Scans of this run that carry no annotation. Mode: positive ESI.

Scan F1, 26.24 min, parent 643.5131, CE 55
50.637:88 56.286:93 68.352:82 96.076:98 112.105:81 114.173:100 150.086:96 372.472:100

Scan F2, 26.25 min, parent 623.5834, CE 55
50.617:84 54.780:78 55.767:73 56.938:84 73.650:100 82.714:80 110.666:87 112.787:99 198.428:96

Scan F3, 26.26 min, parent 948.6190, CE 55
383.853:94 430.159:81 438.134:91 445.031:72 475.349:78 926.088:100

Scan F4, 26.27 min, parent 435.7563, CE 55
79.094:82 79.391:100 110.990:83 137.354:79 216.323:95 218.504:83

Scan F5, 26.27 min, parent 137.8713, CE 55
52.722:80 55.200:78 99.307:100 101.885:97

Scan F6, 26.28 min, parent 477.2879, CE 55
80.097:100 240.969:96 276.899:85 361.152:98

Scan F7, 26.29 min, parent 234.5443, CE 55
54.000:75 60.821:89 79.471:77 81.667:96 94.158:98 97.128:80 150.592:92 156.628:100 161.449:89

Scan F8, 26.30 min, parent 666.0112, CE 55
51.038:67 91.988:82 105.021:100 144.100:95 162.085:93 163.990:87 164.006:81 338.171:82 350.240:82 397.753:99

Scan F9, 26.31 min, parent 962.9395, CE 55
124.961:71 385.927:77 497.421:73 572.185:80 658.836:77 738.715:100 786.368:85

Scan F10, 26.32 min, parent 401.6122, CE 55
53.829:68 110.209:100 143.961:80 200.238:81 274.571:76 389.935:99

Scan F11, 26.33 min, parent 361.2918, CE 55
51.562:61 55.746:68 60.824:73 66.315:75 78.428:82 86.380:100 110.217:85 111.336:88 158.389:72

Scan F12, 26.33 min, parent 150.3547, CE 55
50.710:80 53.331:69 54.486:80 77.341:88 77.707:80 82.386:97 106.067:100 141.412:89

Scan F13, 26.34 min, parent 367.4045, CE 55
77.019:82 115.103:100 119.976:86 123.081:95 303.758:97

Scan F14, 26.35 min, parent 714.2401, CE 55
63.067:57 97.910:64 172.944:58 362.163:69 438.412:66 516.203:62 577.019:83 594.870:72 684.704:100

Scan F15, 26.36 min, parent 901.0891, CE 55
64.440:78 65.435:95 83.038:84 109.682:84 110.180:86 111.483:91 116.301:77 144.962:97 452.350:100

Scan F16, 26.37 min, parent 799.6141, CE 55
57.289:83 58.557:84 74.472:100 88.416:100 89.890:88 115.840:100 123.526:95 129.631:98

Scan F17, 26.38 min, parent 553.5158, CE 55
65.674:92 82.128:98 89.915:100

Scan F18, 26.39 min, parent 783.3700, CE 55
60.974:88 92.586:93 96.820:81 112.805:93 154.561:98 165.731:83 418.418:100

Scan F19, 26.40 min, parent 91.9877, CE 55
58.311:89 65.581:88 71.593:86 77.914:100 84.510:89 89.344:97

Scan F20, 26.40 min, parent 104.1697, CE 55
54.107:100 55.527:91 73.160:78 77.360:89

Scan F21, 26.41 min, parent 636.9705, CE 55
54.961:69 98.943:83 201.007:85 242.123:85 330.785:83 423.034:81 427.298:100

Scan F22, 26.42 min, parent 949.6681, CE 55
79.541:90 117.277:87 123.650:89 132.763:75 155.502:88 490.288:100

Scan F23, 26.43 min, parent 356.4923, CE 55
63.468:83 74.523:77 86.695:92 91.986:81 180.459:91 219.552:86 291.614:100

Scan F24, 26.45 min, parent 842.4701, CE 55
82.920:82 363.150:100 460.068:88 784.260:96 785.326:96

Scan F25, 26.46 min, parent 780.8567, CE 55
58.173:90 66.443:74 70.329:77 124.313:76 157.574:86 741.803:100

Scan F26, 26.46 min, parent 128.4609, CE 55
51.697:86 51.829:77 52.403:100 52.581:88 71.698:81 76.337:77 77.373:96

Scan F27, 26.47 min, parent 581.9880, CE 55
102.019:79 165.163:92 308.731:96 440.138:87 577.758:100

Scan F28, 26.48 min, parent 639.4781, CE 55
83.000:69 124.015:66 199.860:80 208.757:71 327.105:86 599.829:100

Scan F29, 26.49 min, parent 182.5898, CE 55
67.638:82 70.043:89 80.765:92 85.222:82 92.431:100 119.831:95 124.126:98

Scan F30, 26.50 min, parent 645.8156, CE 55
65.428:76 73.246:74 73.797:72 89.777:87 94.669:94 191.344:97 237.679:94 405.349:100 627.297:99

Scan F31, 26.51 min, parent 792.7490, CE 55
74.007:70 82.006:87 94.132:78 201.075:100

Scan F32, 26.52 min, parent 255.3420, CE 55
51.814:63 56.545:82 61.010:66 64.466:72 67.026:80 82.576:91 103.270:82 230.337:100

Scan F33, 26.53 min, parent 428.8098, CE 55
50.344:86 69.910:100 73.889:96 118.899:100

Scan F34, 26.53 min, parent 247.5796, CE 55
53.298:100 62.593:95 66.783:98 127.592:94 162.141:96 196.973:98

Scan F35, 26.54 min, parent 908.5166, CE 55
225.154:87 261.249:85 317.381:69 339.752:69 347.946:69 510.087:81 623.549:100

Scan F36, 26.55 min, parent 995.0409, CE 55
135.043:86 219.020:100 250.161:88 330.664:93

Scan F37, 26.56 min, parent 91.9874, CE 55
53.313:81 55.760:84 57.104:100 60.192:79 69.625:91

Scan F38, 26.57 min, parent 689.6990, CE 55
59.038:80 192.928:100 507.592:89 681.390:98

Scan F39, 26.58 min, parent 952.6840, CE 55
79.966:74 112.027:67 144.877:64 147.910:74 326.022:78 395.102:100 603.058:77 604.286:77

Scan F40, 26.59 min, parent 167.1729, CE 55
53.640:63 62.418:70 66.828:71 78.582:80 120.925:100 149.502:76

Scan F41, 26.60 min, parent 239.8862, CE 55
50.243:79 51.332:80 54.811:100 66.609:88 78.849:93 92.587:82 148.191:83

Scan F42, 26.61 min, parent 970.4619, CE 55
79.007:93 80.043:96 131.068:94 614.385:100 683.658:99

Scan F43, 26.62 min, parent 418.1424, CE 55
54.537:73 70.782:75 78.421:87 86.712:87 93.893:95 96.885:88 110.327:100 138.716:99

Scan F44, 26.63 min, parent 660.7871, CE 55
112.846:80 132.890:78 180.864:73 183.194:66 295.336:65 332.277:85 335.287:92 423.001:80 548.706:87 612.203:100

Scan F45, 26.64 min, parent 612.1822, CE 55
279.766:81 286.149:75 290.004:100 441.105:82 459.330:88

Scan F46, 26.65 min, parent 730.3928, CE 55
61.532:79 65.396:81 79.706:79 126.724:77 136.059:84 149.622:100 151.497:80 407.093:86 557.163:95

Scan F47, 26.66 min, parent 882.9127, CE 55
65.904:74 91.985:92 196.850:96 338.034:100

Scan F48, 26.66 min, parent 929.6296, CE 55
94.124:81 222.916:81 363.205:100 814.060:88

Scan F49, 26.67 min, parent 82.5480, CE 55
59.130:98 67.999:100

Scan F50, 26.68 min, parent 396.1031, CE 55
91.987:100 100.130:78 256.938:96 304.331:91 318.792:100

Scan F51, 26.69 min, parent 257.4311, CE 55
50.442:99 54.504:78 58.825:83 64.950:84 73.320:100 85.801:90 133.784:99 160.205:94 200.735:95

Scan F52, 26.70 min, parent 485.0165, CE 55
57.314:71 59.374:59 59.880:75 63.454:84 65.173:69 74.324:100 106.135:65 121.433:76 223.594:72 278.686:74 340.775:69

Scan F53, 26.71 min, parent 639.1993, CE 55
161.149:75 246.234:79 330.852:91 350.131:100 423.281:73 470.484:79

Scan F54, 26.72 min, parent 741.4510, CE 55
76.937:51 84.935:66 103.873:56 496.392:100 594.771:73

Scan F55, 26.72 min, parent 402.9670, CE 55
54.133:76 54.258:65 68.376:69 71.353:75 71.594:78 80.522:82 201.755:100 378.671:87

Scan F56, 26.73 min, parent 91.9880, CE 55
50.934:92 58.374:75 62.694:92 70.403:100 82.578:83

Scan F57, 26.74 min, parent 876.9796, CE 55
69.987:77 187.995:81 364.066:79 516.782:83 705.142:88 729.914:79 755.514:100 828.230:91

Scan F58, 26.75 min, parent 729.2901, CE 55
190.873:82 369.146:87 520.978:100 583.460:98

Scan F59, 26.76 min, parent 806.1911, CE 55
82.112:68 99.071:81 138.083:74 604.624:100

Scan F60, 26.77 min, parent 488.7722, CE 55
53.248:71 53.705:68 54.989:66 58.234:66 105.312:79 106.897:76 124.706:92 161.296:89 174.301:100 205.759:89

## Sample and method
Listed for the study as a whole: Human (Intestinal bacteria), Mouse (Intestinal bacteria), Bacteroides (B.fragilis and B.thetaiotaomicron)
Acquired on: Thermo Q-Exactive HF
Material: culture medium supernatant
Treatment: 13C-labelled inulin tracer
Method: Fmoc-derivatization-LC-HRMS
Time: 24 h
Project: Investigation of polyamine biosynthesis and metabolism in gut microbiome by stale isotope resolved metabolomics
